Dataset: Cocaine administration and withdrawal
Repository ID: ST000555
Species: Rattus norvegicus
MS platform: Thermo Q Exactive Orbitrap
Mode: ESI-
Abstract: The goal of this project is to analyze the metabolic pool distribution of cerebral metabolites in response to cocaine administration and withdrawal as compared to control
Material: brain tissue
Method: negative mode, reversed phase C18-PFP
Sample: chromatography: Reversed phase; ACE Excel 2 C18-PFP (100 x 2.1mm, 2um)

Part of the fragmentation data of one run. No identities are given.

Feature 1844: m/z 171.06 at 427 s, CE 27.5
mz <- c(171.04, 127.10, 152.96, 125.11, 126.07, 142.12, 109.14, 169.17, 143.09, 138.25, 110.13, 151.04, 154.16, 113.08, 110.91)
intensity <- c(1.000, 0.220, 0.213, 0.046, 0.044, 0.031, 0.024, 0.019, 0.018, 0.017, 0.014, 0.012, 0.012, 0.006, 0.005)

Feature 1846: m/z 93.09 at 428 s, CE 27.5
mz <- c(92.87)
intensity <- c(1.000)

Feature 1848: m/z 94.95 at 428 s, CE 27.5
mz <- c(94.93, 94.18)
intensity <- c(1.000, 0.136)

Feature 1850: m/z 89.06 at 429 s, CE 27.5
mz <- c(88.98, 87.98)
intensity <- c(1.000, 0.089)

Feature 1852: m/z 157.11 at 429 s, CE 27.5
mz <- c(157.01, 139.17, 113.12, 140.05, 114.01, 90.90, 111.11, 100.97, 71.04, 117.04, 99.04)
intensity <- c(1.000, 0.055, 0.038, 0.024, 0.015, 0.014, 0.011, 0.010, 0.007, 0.006, 0.005)

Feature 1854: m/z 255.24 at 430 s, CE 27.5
mz <- c(236.83, 246.18, 255.07, 246.90, 211.05, 245.05, 192.88, 237.84, 122.79, 157.06, 241.51, 166.78, 111.10, 232.85)
intensity <- c(1.000, 0.125, 0.112, 0.067, 0.056, 0.040, 0.027, 0.025, 0.023, 0.017, 0.013, 0.013, 0.013, 0.011)

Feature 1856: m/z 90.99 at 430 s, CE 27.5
mz <- c(90.91, 58.96, 70.86, 88.93)
intensity <- c(1.000, 0.080, 0.063, 0.047)

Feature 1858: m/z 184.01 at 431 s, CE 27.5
mz <- c(139.09, 164.98, 89.09, 165.88, 136.94, 121.10, 142.00, 68.90, 155.13, 92.02, 101.11, 140.09, 125.18, 122.50, 167.27, 112.90, 96.83, 125.79, 168.15, 123.31, 84.95, 81.06)
intensity <- c(1.000, 0.779, 0.584, 0.216, 0.175, 0.174, 0.154, 0.153, 0.152, 0.150, 0.125, 0.114, 0.098, 0.081, 0.079, 0.078, 0.078, 0.077, 0.076, 0.075, 0.061, 0.060)

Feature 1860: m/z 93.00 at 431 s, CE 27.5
mz <- c(92.89)
intensity <- c(1.000)

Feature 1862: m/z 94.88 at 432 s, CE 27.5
mz <- c(94.94, 94.09)
intensity <- c(1.000, 0.103)

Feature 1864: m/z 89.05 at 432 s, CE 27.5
mz <- c(88.95, 87.94)
intensity <- c(1.000, 0.071)

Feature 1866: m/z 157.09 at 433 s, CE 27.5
mz <- c(157.04, 138.93, 112.93, 113.97, 137.70, 140.26, 94.17, 117.11, 110.99, 130.11, 128.93, 126.04, 72.88)
intensity <- c(1.000, 0.131, 0.129, 0.028, 0.019, 0.013, 0.012, 0.012, 0.010, 0.010, 0.009, 0.008, 0.007)

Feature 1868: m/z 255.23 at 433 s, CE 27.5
mz <- c(236.90, 255.18, 236.11, 246.96, 246.01, 237.85, 233.17, 211.47, 244.95, 136.78, 193.08, 210.02, 196.23, 174.97, 210.82, 242.38, 148.10, 183.96, 248.68, 212.09, 112.96, 207.05)
intensity <- c(1.000, 0.414, 0.344, 0.263, 0.254, 0.102, 0.096, 0.067, 0.056, 0.035, 0.034, 0.033, 0.029, 0.029, 0.027, 0.027, 0.027, 0.026, 0.023, 0.020, 0.019, 0.013)

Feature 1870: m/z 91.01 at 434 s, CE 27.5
mz <- c(90.91, 70.87, 58.95, 89.04)
intensity <- c(1.000, 0.078, 0.042, 0.034)

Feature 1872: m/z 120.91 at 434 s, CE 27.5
mz <- c(120.91, 77.11, 98.09)
intensity <- c(1.000, 0.030, 0.005)

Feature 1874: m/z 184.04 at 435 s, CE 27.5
mz <- c(164.92, 138.91, 89.00, 140.07, 68.94, 141.06, 166.04, 166.90, 120.97, 125.08, 123.05, 132.92, 109.18, 100.98, 102.95, 57.10, 96.99, 146.01, 96.01, 58.05)
intensity <- c(1.000, 0.773, 0.475, 0.429, 0.215, 0.206, 0.193, 0.128, 0.091, 0.070, 0.067, 0.057, 0.055, 0.055, 0.049, 0.043, 0.031, 0.028, 0.024, 0.011)

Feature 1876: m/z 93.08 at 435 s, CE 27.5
mz <- c(92.92)
intensity <- c(1.000)

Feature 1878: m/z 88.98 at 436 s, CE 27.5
mz <- c(88.91, 88.00)
intensity <- c(1.000, 0.046)

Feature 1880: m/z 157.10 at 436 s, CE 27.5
mz <- c(157.06, 113.05, 139.06, 114.24, 86.97, 84.99, 101.03, 126.99, 137.99, 110.91, 125.07, 99.05, 95.96, 117.09)
intensity <- c(1.000, 0.062, 0.056, 0.034, 0.016, 0.015, 0.013, 0.012, 0.012, 0.010, 0.008, 0.007, 0.006, 0.006)

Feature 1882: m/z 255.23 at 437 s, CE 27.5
mz <- c(236.93, 245.68, 255.27, 236.03, 246.64, 211.01, 237.87, 247.45, 194.28, 226.98, 212.35, 116.26, 181.01, 233.03, 192.91, 217.88)
intensity <- c(1.000, 0.495, 0.208, 0.185, 0.143, 0.091, 0.090, 0.070, 0.044, 0.034, 0.027, 0.024, 0.020, 0.019, 0.019, 0.016)

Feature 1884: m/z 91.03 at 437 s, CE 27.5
mz <- c(91.00, 70.94, 59.02, 88.97)
intensity <- c(1.000, 0.090, 0.061, 0.035)

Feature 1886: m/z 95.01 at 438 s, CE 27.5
mz <- c(94.95, 94.01)
intensity <- c(1.000, 0.134)

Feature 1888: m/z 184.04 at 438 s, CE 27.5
mz <- c(165.06, 139.15, 88.99, 140.18, 125.00, 141.06, 101.08, 121.19, 157.23, 145.70, 150.92, 92.07, 112.76, 108.82, 107.22, 69.02, 97.20, 57.04, 154.90, 128.21, 122.76, 84.75)
intensity <- c(1.000, 0.846, 0.355, 0.117, 0.113, 0.107, 0.098, 0.090, 0.083, 0.080, 0.066, 0.066, 0.063, 0.061, 0.052, 0.045, 0.044, 0.044, 0.038, 0.033, 0.028, 0.027)

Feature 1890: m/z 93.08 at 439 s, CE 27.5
mz <- c(93.02)
intensity <- c(1.000)

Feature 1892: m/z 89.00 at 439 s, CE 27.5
mz <- c(89.00, 88.08)
intensity <- c(1.000, 0.061)

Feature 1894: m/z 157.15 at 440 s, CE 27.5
mz <- c(157.03, 138.97, 112.87, 110.96, 100.99, 127.02, 114.98)
intensity <- c(1.000, 0.064, 0.062, 0.035, 0.026, 0.023, 0.020)

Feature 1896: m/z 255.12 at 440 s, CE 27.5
mz <- c(237.00, 254.98, 246.64, 245.65, 211.07, 236.02, 237.98, 110.99, 193.12, 232.89, 227.71, 225.81, 214.11, 165.88, 183.17, 209.03, 198.06)
intensity <- c(1.000, 0.369, 0.215, 0.187, 0.138, 0.135, 0.125, 0.056, 0.040, 0.038, 0.034, 0.032, 0.027, 0.023, 0.018, 0.016, 0.016)

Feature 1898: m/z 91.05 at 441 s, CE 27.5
mz <- c(90.94, 71.02, 59.00, 88.95)
intensity <- c(1.000, 0.084, 0.069, 0.031)

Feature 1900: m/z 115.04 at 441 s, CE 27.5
mz <- c(115.03, 70.90, 96.79)
intensity <- c(1.000, 0.025, 0.024)

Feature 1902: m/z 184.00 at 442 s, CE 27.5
mz <- c(139.03, 165.08, 89.00, 139.92, 111.08, 93.11, 155.37, 141.07, 69.13, 154.00, 165.89, 137.06, 101.03, 57.03, 153.15, 106.46, 168.14, 121.39, 92.02, 108.88, 123.20, 156.07)
intensity <- c(1.000, 0.605, 0.299, 0.140, 0.114, 0.068, 0.061, 0.061, 0.047, 0.046, 0.046, 0.044, 0.042, 0.037, 0.031, 0.030, 0.029, 0.017, 0.016, 0.016, 0.014, 0.011)

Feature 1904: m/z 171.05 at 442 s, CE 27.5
mz <- c(171.02, 127.00, 153.08, 74.69, 151.94, 154.09, 125.13, 128.06, 141.28, 105.89, 143.12, 99.01, 84.44, 113.18, 59.09, 110.92, 73.05, 82.99)
intensity <- c(1.000, 0.268, 0.259, 0.048, 0.042, 0.040, 0.034, 0.034, 0.025, 0.018, 0.018, 0.017, 0.016, 0.015, 0.013, 0.012, 0.008, 0.006)

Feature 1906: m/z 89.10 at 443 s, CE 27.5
mz <- c(88.95, 88.00)
intensity <- c(1.000, 0.074)

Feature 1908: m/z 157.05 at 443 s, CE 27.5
mz <- c(157.04, 113.04, 139.00, 111.09, 111.88, 114.00, 100.98, 127.22, 146.84, 94.99, 97.00, 116.93, 59.05)
intensity <- c(1.000, 0.079, 0.066, 0.022, 0.017, 0.012, 0.012, 0.010, 0.009, 0.009, 0.008, 0.007, 0.007)

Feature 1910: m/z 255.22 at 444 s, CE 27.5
mz <- c(236.96, 255.19, 236.07, 238.06, 245.92, 210.82, 246.90, 225.19, 182.89, 233.17, 245.08, 213.31, 193.24, 136.63, 233.99, 205.65, 113.08, 169.10, 218.39)
intensity <- c(1.000, 0.272, 0.155, 0.124, 0.120, 0.105, 0.097, 0.095, 0.053, 0.050, 0.048, 0.038, 0.037, 0.034, 0.031, 0.023, 0.022, 0.021, 0.013)

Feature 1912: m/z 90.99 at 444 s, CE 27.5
mz <- c(90.96, 70.91, 88.94, 58.97)
intensity <- c(1.000, 0.107, 0.038, 0.037)

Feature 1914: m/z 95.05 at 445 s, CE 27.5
mz <- c(94.89)
intensity <- c(1.000)

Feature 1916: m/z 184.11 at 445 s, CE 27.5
mz <- c(139.04, 164.97, 101.00, 88.99, 139.94, 97.03, 141.04, 166.00, 125.14, 167.13, 152.98, 109.04, 123.21, 154.99, 127.20, 111.10, 112.94, 98.14, 121.13, 114.18, 135.10, 157.01)
intensity <- c(1.000, 0.816, 0.524, 0.518, 0.402, 0.311, 0.281, 0.275, 0.194, 0.180, 0.178, 0.094, 0.093, 0.088, 0.086, 0.052, 0.051, 0.048, 0.046, 0.045, 0.041, 0.037)

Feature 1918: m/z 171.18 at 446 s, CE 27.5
mz <- c(171.00, 127.05, 153.08, 125.92, 152.02, 158.87, 124.93, 141.99, 58.93, 142.74, 113.10, 154.03, 71.54, 139.15, 143.74, 128.13, 94.00, 155.19, 68.09, 138.15)
intensity <- c(1.000, 0.317, 0.220, 0.072, 0.038, 0.038, 0.034, 0.032, 0.023, 0.018, 0.015, 0.014, 0.013, 0.012, 0.011, 0.011, 0.011, 0.008, 0.007, 0.005)

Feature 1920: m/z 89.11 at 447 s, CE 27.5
mz <- c(88.91, 87.94)
intensity <- c(1.000, 0.047)

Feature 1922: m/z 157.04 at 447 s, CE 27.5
mz <- c(157.09, 138.96, 113.10, 111.06, 99.08, 112.22, 148.92, 117.04, 129.91, 138.01)
intensity <- c(1.000, 0.083, 0.055, 0.050, 0.026, 0.017, 0.017, 0.012, 0.010, 0.009)

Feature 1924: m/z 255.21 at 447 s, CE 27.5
mz <- c(236.85, 246.01, 236.05, 238.03, 209.93, 245.02, 246.93, 191.93, 255.36, 210.97, 195.11, 242.26, 240.98, 225.31, 157.07, 180.05, 192.87, 233.60, 198.98)
intensity <- c(1.000, 0.372, 0.309, 0.157, 0.099, 0.071, 0.067, 0.061, 0.057, 0.050, 0.031, 0.028, 0.021, 0.021, 0.017, 0.013, 0.012, 0.011, 0.011)

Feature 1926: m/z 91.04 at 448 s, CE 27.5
mz <- c(90.93, 70.94, 58.99, 88.94)
intensity <- c(1.000, 0.079, 0.068, 0.053)

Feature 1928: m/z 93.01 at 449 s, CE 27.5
mz <- c(92.90)
intensity <- c(1.000)

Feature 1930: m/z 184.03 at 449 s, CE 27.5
mz <- c(139.04, 165.01, 88.89, 100.99, 141.19, 155.08, 120.88, 140.47, 122.88, 96.74, 125.10, 157.19, 81.10, 166.03, 68.96, 167.17, 86.95, 110.83, 83.08, 93.11, 135.81, 137.88)
intensity <- c(1.000, 0.770, 0.439, 0.191, 0.163, 0.130, 0.121, 0.110, 0.108, 0.097, 0.094, 0.090, 0.066, 0.060, 0.057, 0.049, 0.047, 0.046, 0.043, 0.042, 0.038, 0.036)

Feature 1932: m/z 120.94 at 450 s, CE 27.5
mz <- c(120.98, 77.02)
intensity <- c(1.000, 0.044)

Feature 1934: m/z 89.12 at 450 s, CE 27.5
mz <- c(88.93, 88.03)
intensity <- c(1.000, 0.109)
